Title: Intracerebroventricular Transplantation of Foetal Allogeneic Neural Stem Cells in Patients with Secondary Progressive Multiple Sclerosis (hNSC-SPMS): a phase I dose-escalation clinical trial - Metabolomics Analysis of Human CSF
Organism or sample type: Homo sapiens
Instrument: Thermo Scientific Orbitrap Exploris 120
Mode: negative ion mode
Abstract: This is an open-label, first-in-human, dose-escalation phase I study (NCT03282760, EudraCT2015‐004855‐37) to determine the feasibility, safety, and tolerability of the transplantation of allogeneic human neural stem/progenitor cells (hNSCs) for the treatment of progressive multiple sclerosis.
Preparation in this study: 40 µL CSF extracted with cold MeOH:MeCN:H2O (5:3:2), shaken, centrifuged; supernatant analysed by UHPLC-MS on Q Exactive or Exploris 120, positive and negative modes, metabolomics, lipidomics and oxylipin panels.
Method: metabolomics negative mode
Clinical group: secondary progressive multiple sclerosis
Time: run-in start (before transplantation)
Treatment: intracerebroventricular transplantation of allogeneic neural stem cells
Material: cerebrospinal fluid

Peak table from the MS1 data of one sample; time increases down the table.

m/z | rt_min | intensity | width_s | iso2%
647.1274 | 3.74 | 3.5e5 | 4 | -
826.1444 | 3.74 | 2.2e5 | 2 | -
599.0605 | 3.74 | 1.5e5 | 2 | -
953.2330 | 3.74 | 1.3e5 | 4 | -
507.1215 | 3.75 | 1.2e6 | 6 | -
581.1406 | 3.75 | 3.9e5 | 5 | -
404.3099 | 3.75 | 2.3e5 | 5 | -
857.0928 | 3.75 | 2.2e5 | 2 | 106
127.8973 | 3.75 | 1.4e5 | 2 | -
931.1309 | 3.75 | 1.2e5 | 2 | -
300.0259 | 3.75 | 9.5e4 | 1 | -
821.1165 | 3.75 | 7.7e5 | 2 | 46
285.0832 | 3.75 | 4.6e5 | 4 | -
803.1067 | 3.75 | 4.5e5 | 2 | -
729.1781 | 3.75 | 2.6e5 | 2 | -
453.2711 | 3.75 | 1.9e5 | 2 | -
121.0295 | 3.75 | 1.6e5 | 3 | -
731.0667 | 3.75 | 1.5e5 | 2 | -
806.1046 | 3.75 | 1.4e5 | 2 | -
163.0401 | 3.75 | 1.3e5 | 5 | -
835.1324 | 3.75 | 1.3e5 | 1 | -
769.5352 | 3.75 | 9.7e4 | 2 | -
201.0768 | 3.75 | 8.7e4 | 2 | -
955.1210 | 3.75 | 8.6e4 | 2 | -
733.0660 | 3.75 | 8.1e4 | 1 | -
366.2214 | 3.76 | 2.4e5 | 2 | -
140.9861 | 3.76 | 2.0e5 | 2 | -
403.3247 | 3.76 | 2.0e5 | 3 | -
411.1696 | 3.76 | 1.4e5 | 3 | -
521.3875 | 3.76 | 1.3e5 | 3 | -
744.5519 | 3.76 | 1.1e5 | 2 | -
179.0562 | 3.76 | 1.1e5 | 4 | -
128.0353 | 3.76 | 1.1e6 | 1 | -
103.0401 | 3.76 | 1.0e6 | 1 | -
88.0040 | 3.76 | 1.0e6 | 2 | -
403.3065 | 3.76 | 7.1e5 | 5 | -
373.0452 | 3.76 | 6.6e5 | 6 | -
893.1560 | 3.76 | 6.2e5 | 4 | 65
509.1178 | 3.76 | 2.7e5 | 6 | -
103.0037 | 3.76 | 2.3e5 | 4 | -
225.0076 | 3.76 | 2.3e5 | 2 | -
646.1310 | 3.76 | 2.3e5 | 4 | -
683.1726 | 3.76 | 1.9e5 | 6 | -
207.1058 | 3.76 | 1.8e5 | 3 | -
817.1580 | 3.76 | 1.5e5 | 3 | -
779.1156 | 3.76 | 1.4e5 | 2 | -
861.2392 | 3.76 | 1.3e5 | 1 | -
547.4219 | 3.76 | 1.2e5 | 2 | -
129.0194 | 3.76 | 7.3e4 | 8 | -
239.0773 | 3.77 | 1.4e6 | 4 | -
221.1214 | 3.77 | 1.3e6 | 4 | -
155.0018 | 3.77 | 9.3e5 | 2 | -
874.4906 | 3.77 | 7.0e5 | 2 | -
750.5446 | 3.77 | 6.7e5 | 2 | -
87.0088 | 3.77 | 5.0e5 | 3 | -
447.0641 | 3.77 | 4.0e5 | 3 | -
716.5238 | 3.77 | 4.0e5 | 2 | -
467.2866 | 3.77 | 3.8e5 | 8 | -
805.1053 | 3.77 | 3.3e5 | 2 | -
902.5223 | 3.77 | 3.3e5 | 2 | -
593.3733 | 3.77 | 3.1e5 | 5 | -
329.2882 | 3.77 | 2.6e5 | 1 | -
253.2172 | 3.77 | 2.3e5 | 3 | -
535.0984 | 3.77 | 2.1e5 | 2 | -
281.2486 | 3.77 | 2.0e5 | 15 | -
847.2238 | 3.77 | 1.5e5 | 2 | -
237.0985 | 3.77 | 1.5e5 | 4 | -
136.8632 | 3.77 | 1.5e5 | 2 | -
159.0663 | 3.77 | 1.4e5 | 5 | -
617.4825 | 3.77 | 1.4e5 | 3 | -
859.2222 | 3.77 | 1.3e5 | 2 | -
611.3835 | 3.77 | 1.2e5 | 2 | -
117.0557 | 3.77 | 1.1e5 | 4 | -
804.6123 | 3.77 | 1.0e5 | 2 | -
789.6126 | 3.77 | 9.8e4 | 4 | -
163.0614 | 3.77 | 8.0e4 | 4 | -
231.0874 | 3.77 | 7.5e4 | 4 | -
778.5597 | 3.77 | 9.5e5 | 3 | 11
868.6073 | 3.77 | 5.5e5 | 2 | -
417.3406 | 3.77 | 5.0e5 | 2 | -
473.3851 | 3.77 | 4.6e5 | 2 | -
742.5394 | 3.77 | 4.5e5 | 2 | -
117.0193 | 3.77 | 3.6e5 | 1 | -
685.1155 | 3.77 | 3.3e5 | 2 | 36
820.5638 | 3.77 | 3.0e5 | 2 | 25
425.1854 | 3.77 | 2.8e5 | 2 | -
449.2945 | 3.77 | 2.4e5 | 3 | -
850.4910 | 3.77 | 2.4e5 | 3 | -
129.0557 | 3.77 | 2.4e5 | 6 | -
840.5759 | 3.77 | 2.1e5 | 2 | -
826.5972 | 3.77 | 2.0e5 | 4 | -
94.9807 | 3.77 | 2.0e5 | 2 | -
776.5612 | 3.77 | 1.9e5 | 4 | -
768.5317 | 3.77 | 1.9e5 | 2 | -
75.0088 | 3.77 | 1.9e5 | 2 | -
670.1210 | 3.77 | 1.8e5 | 4 | -
869.6757 | 3.77 | 1.7e5 | 2 | -
701.5940 | 3.77 | 1.4e5 | 2 | -
848.2236 | 3.77 | 1.3e5 | 2 | -
179.0350 | 3.77 | 1.3e5 | 2 | -
794.5488 | 3.77 | 1.2e5 | 2 | -
801.5828 | 3.77 | 9.9e4 | 2 | -
173.0456 | 3.77 | 8.8e4 | 3 | -
215.0924 | 3.77 | 8.5e4 | 3 | -
899.5818 | 3.77 | 8.5e4 | 2 | -
830.5918 | 3.77 | 1.4e6 | 3 | 18
842.5917 | 3.77 | 9.6e5 | 2 | -
445.0848 | 3.77 | 6.3e5 | 7 | -
792.5322 | 3.77 | 6.2e5 | 2 | 22
828.5761 | 3.77 | 3.9e5 | 3 | -
617.2312 | 3.77 | 2.9e5 | 2 | -
854.5920 | 3.77 | 2.6e5 | 3 | -
790.5604 | 3.77 | 1.9e5 | 5 | -
799.5603 | 3.77 | 1.7e5 | 3 | -
131.0350 | 3.77 | 1.7e5 | 4 | -
519.1036 | 3.77 | 1.4e5 | 3 | -
813.4731 | 3.77 | 1.1e5 | 2 | -
871.6897 | 3.77 | 1.1e5 | 2 | -
838.5964 | 3.77 | 9.2e4 | 1 | -
684.1733 | 3.77 | 9.0e4 | 3 | -
731.1770 | 3.77 | 8.9e4 | 3 | -
776.5426 | 3.77 | 8.2e4 | 2 | -
826.5603 | 3.77 | 7.8e4 | 2 | -
433.1026 | 3.77 | 7.3e4 | 3 | -
639.1279 | 3.77 | 6.9e4 | 4 | -
351.2028 | 3.78 | 1.3e6 | 3 | -
655.1592 | 3.78 | 7.6e5 | 4 | 37
593.1224 | 3.78 | 7.3e5 | 8 | 24
669.1748 | 3.78 | 2.9e5 | 2 | 43
173.0819 | 3.78 | 2.3e5 | 2 | -
187.0976 | 3.78 | 1.9e5 | 3 | -
852.6126 | 3.78 | 1.6e5 | 2 | -
269.2487 | 3.78 | 1.0e5 | 2 | -
761.5812 | 3.78 | 9.7e4 | 3 | -
812.5811 | 3.78 | 9.0e4 | 3 | -
221.8005 | 3.78 | 1.3e5 | 2 | -
223.7983 | 3.78 | 1.2e5 | 2 | -
898.5793 | 3.78 | 9.6e4 | 3 | -
311.0993 | 3.78 | 7.5e4 | 21 | -
214.8328 | 3.78 | 6.9e4 | 6 | -
521.1373 | 3.79 | 1.1e6 | 14 | 24
171.1027 | 3.79 | 2.3e5 | 2 | -
236.9713 | 3.79 | 1.7e5 | 2 | -
119.0350 | 3.79 | 1.3e5 | 26 | -
201.0255 | 3.80 | 1.1e6 | 1 | 17
217.0030 | 3.80 | 4.3e5 | 2 | -
234.9758 | 3.80 | 4.1e5 | 2 | -
187.0099 | 3.80 | 3.4e5 | 1 | -
145.0506 | 3.80 | 2.7e5 | 3 | -
134.0472 | 3.80 | 2.1e5 | 9 | -
235.9736 | 3.80 | 1.7e5 | 2 | -
202.9874 | 3.80 | 1.4e5 | 1 | -
144.9235 | 3.80 | 9.0e4 | 2 | -
419.3199 | 3.80 | 8.4e4 | 2 | -
102.9568 | 3.80 | 6.7e4 | 2 | -
156.9909 | 3.80 | 2.9e5 | 2 | -
100.9336 | 3.80 | 2.5e5 | 3 | -
149.0608 | 3.80 | 2.0e5 | 4 | -
142.9752 | 3.80 | 7.8e4 | 1 | -
173.1183 | 3.80 | 6.6e4 | 3 | -
157.0871 | 3.81 | 2.1e5 | 5 | -
185.1183 | 3.81 | 1.6e5 | 3 | -
143.0714 | 3.81 | 1.3e5 | 5 | -
279.2330 | 3.81 | 8.3e4 | 13 | -
199.1340 | 3.81 | 7.8e4 | 2 | -
187.1340 | 3.81 | 7.7e4 | 2 | -
183.1027 | 3.81 | 6.8e4 | 2 | -
118.9244 | 3.81 | 7.6e5 | 1 | -
242.1761 | 3.81 | 1.4e5 | 2 | -
162.9312 | 3.81 | 1.1e5 | 1 | -
100.9677 | 3.81 | 9.3e4 | 1 | -
119.9244 | 3.81 | 9.2e4 | 1 | -
297.1532 | 3.81 | 7.4e4 | 2 | -
215.1653 | 3.81 | 6.3e4 | 2 | -
96.9601 | 3.82 | 1.3e6 | 2 | -
278.8702 | 3.82 | 5.2e5 | 2 | -
122.9695 | 3.82 | 4.6e5 | 1 | -
103.0037 | 3.82 | 4.0e5 | 2 | -
201.8928 | 3.82 | 2.2e5 | 1 | -
96.9763 | 3.82 | 2.2e5 | 2 | -
180.9405 | 3.82 | 2.1e5 | 2 | -
213.1496 | 3.82 | 1.8e5 | 1 | -
416.8144 | 3.82 | 1.7e5 | 1 | -
311.1687 | 3.82 | 1.4e5 | 2 | -
158.9931 | 3.82 | 1.4e5 | 2 | -
280.8657 | 3.82 | 1.3e5 | 1 | -
196.8854 | 3.82 | 1.2e5 | 2 | -
161.9136 | 3.82 | 1.2e5 | 3 | -
122.0724 | 3.82 | 1.2e5 | 4 | -
279.8701 | 3.82 | 1.1e5 | 2 | -
854.5221 | 3.82 | 7.2e4 | 1 | -
238.8916 | 3.82 | 7.1e4 | 2 | -
438.8164 | 3.82 | 7.0e4 | 1 | -
98.9720 | 3.82 | 8.5e5 | 2 | -
277.8744 | 3.82 | 3.9e5 | 2 | -
356.8475 | 3.82 | 2.7e5 | 2 | 50
238.9119 | 3.82 | 2.4e5 | 2 | -
176.9493 | 3.82 | 2.1e5 | 2 | -
240.9082 | 3.82 | 1.1e5 | 2 | -
133.0143 | 3.82 | 8.7e4 | 2 | -
436.8205 | 3.82 | 8.5e4 | 2 | -
164.8891 | 3.82 | 8.5e4 | 2 | -
143.1078 | 3.82 | 8.1e4 | 6 | -
258.9179 | 3.82 | 6.7e4 | 2 | -
227.1653 | 3.82 | 6.5e4 | 3 | -
292.8994 | 3.82 | 6.3e4 | 2 | -
198.8972 | 3.82 | 1.2e6 | 2 | -
191.0197 | 3.82 | 5.0e5 | 5 | -
178.9449 | 3.82 | 2.8e5 | 2 | -
88.9881 | 3.82 | 2.3e5 | 3 | -
236.9160 | 3.82 | 1.9e5 | 2 | -
354.8518 | 3.82 | 1.6e5 | 2 | -
156.9973 | 3.82 | 1.4e5 | 3 | -
575.1034 | 3.82 | 1.1e5 | 2 | -
290.9033 | 3.82 | 1.0e5 | 2 | -
204.9040 | 3.82 | 1.0e5 | 2 | -
223.0823 | 3.82 | 7.8e4 | 28 | -
202.9033 | 3.82 | 7.1e4 | 3 | -
257.1758 | 3.83 | 6.1e5 | 1 | -
157.1234 | 3.83 | 4.3e5 | 2 | -
340.7960 | 3.83 | 3.6e5 | 14 | -
338.7953 | 3.83 | 2.8e5 | 11 | -
237.8712 | 3.83 | 2.6e5 | 5 | -
337.7965 | 3.83 | 2.6e5 | 13 | -
164.8955 | 3.83 | 2.4e5 | 4 | -
161.8941 | 3.83 | 2.1e5 | 3 | -
199.8972 | 3.83 | 1.8e5 | 2 | -
339.7963 | 3.83 | 1.6e5 | 14 | -
274.8794 | 3.83 | 1.4e5 | 6 | -
143.9156 | 3.83 | 1.0e5 | 2 | -
573.1027 | 3.83 | 8.3e4 | 2 | -
173.0092 | 3.83 | 8.1e4 | 2 | -
325.1844 | 3.83 | 7.8e4 | 2 | -
572.1040 | 3.83 | 7.3e4 | 2 | -
197.9015 | 3.83 | 6.4e4 | 3 | -
162.8935 | 3.83 | 5.2e5 | 4 | -
240.8708 | 3.83 | 3.8e5 | 6 | -
156.8949 | 3.83 | 3.0e5 | 5 | -
158.8931 | 3.83 | 2.0e5 | 4 | -
239.8714 | 3.83 | 1.7e5 | 4 | -
236.8705 | 3.83 | 1.6e5 | 4 | -
346.0558 | 3.83 | 1.3e5 | 5 | -
342.7982 | 3.83 | 1.2e5 | 12 | -
846.5865 | 3.83 | 8.4e4 | 4 | -
171.1391 | 3.84 | 4.0e5 | 2 | -
160.8927 | 3.84 | 3.4e5 | 4 | -
159.8939 | 3.84 | 3.1e5 | 5 | -
238.8701 | 3.84 | 3.0e5 | 5 | -
234.8722 | 3.84 | 2.2e5 | 4 | -
334.7975 | 3.84 | 2.1e5 | 14 | 61
116.9343 | 3.84 | 1.7e5 | 9 | -
135.8948 | 3.84 | 7.2e5 | 6 | 32
155.0018 | 3.84 | 6.0e5 | 15 | -
196.9015 | 3.84 | 4.1e5 | 4 | -
132.9002 | 3.84 | 3.3e5 | 6 | -
242.8727 | 3.84 | 1.6e5 | 6 | -
271.2278 | 3.84 | 1.2e5 | 3 | -
352.8562 | 3.84 | 1.1e5 | 5 | -
212.8347 | 3.84 | 7.3e4 | 6 | -
203.8689 | 3.84 | 6.4e4 | 3 | -
114.9363 | 3.85 | 5.4e5 | 9 | -
818.5556 | 3.85 | 1.7e5 | 5 | -
147.9466 | 3.85 | 1.6e5 | 5 | -
185.1547 | 3.85 | 1.1e5 | 2 | -
138.8901 | 3.85 | 6.2e4 | 3 | -
269.2122 | 3.86 | 1.5e5 | 8 | -
130.9312 | 3.86 | 3.2e5 | 6 | -
172.9579 | 3.86 | 1.7e5 | 13 | -
132.9294 | 3.86 | 1.3e5 | 6 | -
199.1704 | 3.87 | 1.8e5 | 2 | -
93.0207 | 3.87 | 1.1e5 | 6 | -
118.9269 | 3.87 | 2.7e5 | 9 | -
339.0028 | 3.88 | 1.1e5 | 8 | -
389.0765 | 3.89 | 8.3e4 | 26 | -
674.1834 | 3.89 | 8.2e4 | 3 | -
154.9474 | 3.89 | 6.2e4 | 8 | -
632.1729 | 3.89 | 3.2e5 | 3 | 10
213.1860 | 3.89 | 9.1e4 | 5 | -
195.9058 | 3.90 | 8.2e5 | 9 | -
383.1895 | 3.90 | 3.1e5 | 3 | -
192.9114 | 3.90 | 2.6e5 | 9 | -
225.1860 | 3.90 | 1.1e5 | 3 | -
272.8832 | 3.90 | 4.1e5 | 8 | -
227.2017 | 3.90 | 2.4e5 | 13 | -
329.2698 | 3.91 | 1.3e5 | 4 | -
176.8953 | 3.91 | 1.0e5 | 7 | -
132.9235 | 3.91 | 6.6e4 | 10 | -
96.9697 | 3.91 | 3.8e5 | 19 | -
273.8830 | 3.91 | 1.0e5 | 8 | -
65.0145 | 3.92 | 4.6e5 | 6 | -
103.0401 | 3.92 | 2.9e5 | 6 | -
132.9002 | 3.93 | 1.6e5 | 6 | -
196.9044 | 3.93 | 6.7e4 | 8 | -
426.0222 | 3.94 | 8.7e4 | 19 | -
161.1004 | 3.95 | 1.2e5 | 15 | -
156.9211 | 3.96 | 1.5e5 | 37 | -
294.8311 | 3.97 | 1.2e6 | 9 | -
264.9520 | 3.97 | 1.6e5 | 23 | -
292.8367 | 3.97 | 1.3e5 | 9 | -
167.0377 | 3.98 | 1.2e5 | 25 | -
78.9591 | 3.98 | 9.7e4 | 11 | -
174.8872 | 3.98 | 9.0e4 | 17 | -
236.8779 | 3.98 | 8.5e4 | 15 | -
118.9269 | 3.99 | 2.3e5 | 2 | -
236.8874 | 3.99 | 7.1e4 | 18 | -
214.8593 | 3.99 | 2.3e5 | 11 | -
296.8292 | 3.99 | 8.4e4 | 8 | -
218.8519 | 4.00 | 1.1e5 | 10 | -
316.8901 | 4.00 | 9.3e4 | 18 | -
295.8312 | 4.00 | 3.4e5 | 8 | -
505.9886 | 4.00 | 6.3e4 | 14 | -
191.0198 | 4.01 | 4.9e5 | 16 | -
316.7791 | 4.01 | 2.0e5 | 7 | -
256.8463 | 4.02 | 4.8e5 | 16 | -
196.8949 | 4.02 | 1.0e5 | 12 | -
217.8539 | 4.02 | 4.5e5 | 11 | -
278.8283 | 4.04 | 6.4e4 | 12 | -
106.0411 | 4.05 | 1.3e5 | 1 | -
257.8464 | 4.05 | 1.3e5 | 15 | -
272.8203 | 4.05 | 9.3e4 | 15 | -
201.9063 | 4.08 | 6.1e4 | 16 | -
178.9030 | 4.09 | 8.4e4 | 36 | -
78.9591 | 4.09 | 8.2e4 | 9 | -
93.0207 | 4.12 | 1.1e5 | 13 | -
220.9136 | 4.14 | 1.4e5 | 39 | -
260.9061 | 4.14 | 6.3e4 | 26 | -
310.9350 | 4.17 | 8.5e4 | 6 | -
162.9601 | 4.17 | 8.3e4 | 7 | -
182.9887 | 4.17 | 6.3e4 | 10 | -
99.0064 | 4.18 | 4.5e5 | 11 | -
204.9706 | 4.18 | 2.3e5 | 9 | -
246.9812 | 4.18 | 1.7e5 | 11 | -
286.9738 | 4.18 | 1.1e5 | 6 | -
352.9455 | 4.18 | 1.0e5 | 4 | -
270.9424 | 4.18 | 1.0e5 | 6 | -
232.9656 | 4.18 | 8.5e4 | 7 | -
392.9380 | 4.18 | 6.9e4 | 5 | -
181.0095 | 4.18 | 1.6e5 | 9 | -
93.0206 | 4.19 | 9.8e4 | 1 | -
176.9837 | 4.19 | 6.6e4 | 14 | -
142.0203 | 4.19 | 1.1e5 | 7 | -
156.9909 | 4.20 | 7.5e4 | 11 | -
314.0825 | 4.22 | 6.1e4 | 6 | -
93.0207 | 4.25 | 9.9e4 | 4 | -
106.0411 | 4.28 | 1.4e5 | 10 | -
91.0302 | 4.28 | 6.7e4 | 2 | -
93.0207 | 4.29 | 1.0e5 | 3 | -
93.0207 | 4.33 | 9.9e4 | 4 | -
98.0248 | 4.38 | 1.2e5 | 22 | -
93.0207 | 4.42 | 1.0e5 | 5 | -
93.0207 | 4.54 | 1.0e5 | 4 | -
68.0142 | 4.54 | 1.7e5 | 18 | -
75.0088 | 4.56 | 1.5e5 | 14 | -
93.0207 | 4.60 | 1.1e5 | 2 | -
93.0207 | 4.66 | 9.4e4 | 3 | -
93.0207 | 4.68 | 1.0e5 | 2 | -
75.0088 | 4.72 | 1.5e5 | 6 | -
93.0207 | 4.72 | 9.4e4 | 1 | -
93.0207 | 4.77 | 1.0e5 | 4 | -
93.0207 | 4.81 | 1.0e5 | 5 | -
75.0088 | 4.82 | 1.7e5 | 7 | -
